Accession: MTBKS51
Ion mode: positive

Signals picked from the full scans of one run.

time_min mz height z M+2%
0.70 146.162 2.8e2 1 -
0.71 128.019 1.9e2 - -
0.72 109.999 7.9e2 - -
0.72 223.984 5.9e2 - -
0.72 200.967 4.2e2 - -
0.72 182.959 3.6e2 - -
0.72 640.874 3.6e2 1 -
0.72 638.873 2.8e2 - -
0.72 426.892 2.5e2 - -
0.72 639.877 2.4e2 - -
0.72 225.984 2.3e2 - -
0.72 656.854 2.3e2 - -
0.72 114.987 2.0e2 - -
0.72 442.870 1.9e2 - -
0.72 312.913 1.9e2 - -
0.72 654.851 1.9e2 - -
0.72 384.917 1.7e2 - -
0.72 556.850 1.7e2 1 66
0.72 398.899 1.7e2 1 63
0.72 151.034 1.6e2 - -
0.72 655.855 1.6e2 - -
0.72 202.967 1.5e2 - -
0.72 410.915 1.5e2 - -
0.72 183.963 1.4e2 - -
0.73 198.936 4.9e2 1 -
0.73 111.009 3.2e2 - -
0.73 112.005 3.2e2 1 -
0.73 125.985 2.4e2 - -
0.73 224.987 2.1e2 - -
0.73 382.920 2.0e2 - -
0.73 214.914 1.7e2 - -
0.73 268.943 1.5e2 - -
0.73 201.972 1.4e2 - -
0.73 428.891 1.4e2 - -
0.74 131.125 3.9e2 1 -
0.75 116.068 2.2e2 - -
0.78 209.007 1.8e2 - -
0.79 290.841 3.3e3 - -
0.79 542.721 1.4e3 - -
0.79 458.760 1.1e3 - -
0.79 544.719 8.2e2 - -
0.79 716.603 6.4e2 - -
0.79 460.760 5.4e2 - -
0.79 718.601 4.7e2 - -
0.79 634.642 4.6e2 - -
0.79 800.564 4.5e2 - -
0.79 548.685 4.2e2 - -
0.79 884.526 4.0e2 - -
0.79 802.565 4.0e2 - -
0.79 464.723 3.9e2 - -
0.79 970.491 2.8e2 - -
0.79 626.681 2.7e2 - -
0.79 878.566 2.4e2 - -
0.79 374.803 2.1e2 - -
0.79 466.719 2.1e2 - -
0.79 206.877 1.8e3 - -
0.79 292.841 1.1e3 - -
0.79 122.921 1.1e3 - -
0.79 208.882 6.8e2 - -
0.79 124.922 2.5e2 - -
0.79 722.574 2.5e2 - -
0.79 291.849 1.4e2 - -
0.80 448.737 2.9e2 - -
0.80 784.577 1.8e2 - -
0.80 954.490 1.4e2 - -
0.81 251.024 1.4e3 - -
0.81 181.958 8.2e2 - -
0.81 112.894 5.3e2 - -
0.81 114.892 3.0e2 - -
0.81 418.948 2.7e2 - -
0.81 334.985 2.5e2 - -
0.82 222.984 1.3e3 - -
0.82 208.968 9.2e2 - -
0.82 224.984 2.4e2 - -
0.83 213.070 6.5e2 - -
0.83 296.060 6.0e2 - -
0.83 323.935 4.4e2 - -
0.85 147.072 4.3e2 - -
0.85 104.099 6.6e2 - -
0.86 148.058 2.6e2 - -
0.87 219.022 1.9e2 - -
0.87 159.074 1.8e2 - -
0.87 214.057 1.4e2 - -
0.90 455.109 2.4e2 1 12
0.90 353.076 2.0e2 - -
0.91 516.998 1.8e2 - -
0.92 116.381 4.7e2 - -
0.92 117.070 3.2e2 - -
0.92 859.113 1.7e2 - -
0.93 458.177 8.6e2 1 -
0.93 383.073 5.5e2 - -
0.93 175.109 3.4e2 - -
0.93 783.207 3.0e2 - -
0.93 279.043 2.1e2 - -
0.93 490.172 2.0e2 - -
0.93 261.031 1.8e2 - -
0.93 360.143 1.7e2 - -
0.93 885.235 1.4e2 - -
0.94 244.087 6.9e2 - -
0.94 382.075 6.5e2 - -
